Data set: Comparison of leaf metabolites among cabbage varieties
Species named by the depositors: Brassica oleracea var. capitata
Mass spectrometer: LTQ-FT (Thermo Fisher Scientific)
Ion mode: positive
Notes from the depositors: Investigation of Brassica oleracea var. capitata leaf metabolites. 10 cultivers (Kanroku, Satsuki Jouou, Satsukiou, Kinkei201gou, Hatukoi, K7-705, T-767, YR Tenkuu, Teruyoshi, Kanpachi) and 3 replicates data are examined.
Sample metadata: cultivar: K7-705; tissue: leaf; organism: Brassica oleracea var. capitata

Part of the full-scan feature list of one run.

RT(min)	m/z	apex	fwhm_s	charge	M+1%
51.15	810.437	8.2e3	24	-	-
51.15	852.249	7.9e3	21	-	-
51.17	377.032	1.9e4	216	-	-
51.17	1102.637	1.2e4	116	-	-
51.17	1084.518	1.1e4	35	-	-
51.17	1311.058	1.0e4	14	-	-
51.17	811.402	8.1e3	23	-	-
51.20	639.282	1.3e4	14	-	-
51.20	732.500	1.0e4	23	-	-
51.23	738.507	1.1e4	19	-	-
51.26	308.000	4.5e4	19	-	-
51.26	732.531	3.8e4	26	1	36
51.26	732.593	1.6e4	25	-	-
51.26	780.555	1.4e4	71	-	-
51.26	610.211	1.2e4	76	-	-
51.26	617.514	9.0e3	36	-	-
51.29	1293.757	2.8e4	199	-	-
51.29	658.510	2.0e4	45	-	-
51.29	655.277	1.6e4	12	-	-
51.29	1417.040	1.2e4	23	1	102
51.32	1318.760	2.6e4	94	-	-
51.32	1089.522	1.0e4	33	-	-
51.35	1063.513	1.7e4	48	-	-
51.35	1340.841	1.3e4	16	-	-
51.35	685.452	9.7e3	41	-	-
51.38	1036.777	1.9e4	129	-	-
51.38	776.233	1.5e4	85	-	-
51.38	1441.042	1.1e4	21	-	-
51.38	359.753	1.1e4	18	-	-
51.41	1317.755	2.7e4	146	-	-
51.44	309.998	3.0e4	12	-	-
51.44	1088.522	1.0e4	32	-	-
51.44	804.577	9.2e3	34	-	-
51.44	630.191	8.3e3	17	-	-
51.47	614.483	1.6e4	40	1	50
51.50	309.997	3.8e4	24	-	-
51.50	609.261	2.3e4	24	-	-
51.50	376.051	1.3e4	70	-	-
51.50	380.025	1.3e4	21	-	-
51.50	1064.528	9.5e3	31	-	-
51.52	378.018	2.4e4	31	-	-
51.52	1153.658	8.8e3	13	-	-
51.52	239.212	8.5e3	14	-	-
51.55	1316.744	2.0e4	81	-	-
51.58	703.213	1.4e4	15	-	-
51.58	1062.534	1.2e4	18	-	-
51.58	842.714	8.0e3	40	-	-
51.58	657.266	7.7e3	15	-	-
51.61	377.046	1.6e4	27	-	-
51.61	1310.054	1.5e4	7	-	-
51.61	1101.613	1.4e4	57	-	-
51.61	1118.765	1.2e4	32	1	96
51.61	866.531	1.1e4	11	-	-
51.63	1294.761	2.3e4	140	-	-
51.63	236.180	1.9e4	190	-	-
51.63	1039.797	1.7e4	50	-	-
51.63	1037.781	1.5e4	58	-	-
51.63	571.461	1.5e4	11	-	-
51.63	614.484	1.1e4	11	-	-
51.66	570.458	2.3e4	26	-	-
51.66	844.679	2.2e4	58	-	-
51.66	609.238	9.4e3	34	-	-
51.66	925.273	8.6e3	30	-	-
51.69	308.000	4.9e4	13	-	-
51.69	766.316	1.2e4	15	-	-
51.71	625.457	1.8e4	29	-	-
51.71	1000.562	1.4e4	13	-	-
51.71	742.539	1.3e4	70	-	-
51.74	236.182	3.3e4	29	-	-
51.74	842.626	1.8e4	46	-	-
51.74	379.029	1.8e4	23	-	-
51.74	539.623	1.6e4	81	-	-
51.74	842.653	1.5e4	53	-	-
51.77	1123.795	1.2e4	37	-	-
51.77	391.274	1.1e4	19	-	-
51.79	1124.721	4.6e4	57	1	39
51.79	1315.741	2.2e4	126	-	-
51.79	608.268	1.2e4	37	-	-
51.82	999.560	1.9e4	23	-	-
51.82	873.581	1.2e4	32	-	-
51.82	1139.567	1.2e4	29	-	-
51.82	810.438	8.8e3	28	-	-
51.85	956.632	3.3e4	21	-	-
51.85	377.032	2.0e4	32	-	-
51.85	526.431	1.6e4	48	-	-
51.85	768.312	1.3e4	26	-	-
51.85	810.879	1.0e4	13	2	81
51.88	309.998	4.2e4	26	-	-
51.88	554.176	2.6e4	98	-	-
51.88	625.276	1.6e4	66	-	-
51.88	541.280	1.4e4	15	-	-
51.88	842.695	1.4e4	32	-	-
51.88	1124.798	9.0e3	21	-	-
51.88	666.604	8.2e3	6	-	-
51.90	308.001	5.3e4	25	-	-
51.90	378.018	2.5e4	18	-	-
51.90	641.271	9.3e3	18	-	-
51.93	380.022	2.5e4	114	-	-
51.93	730.539	1.5e4	57	-	-
51.93	1127.692	1.2e4	14	-	-
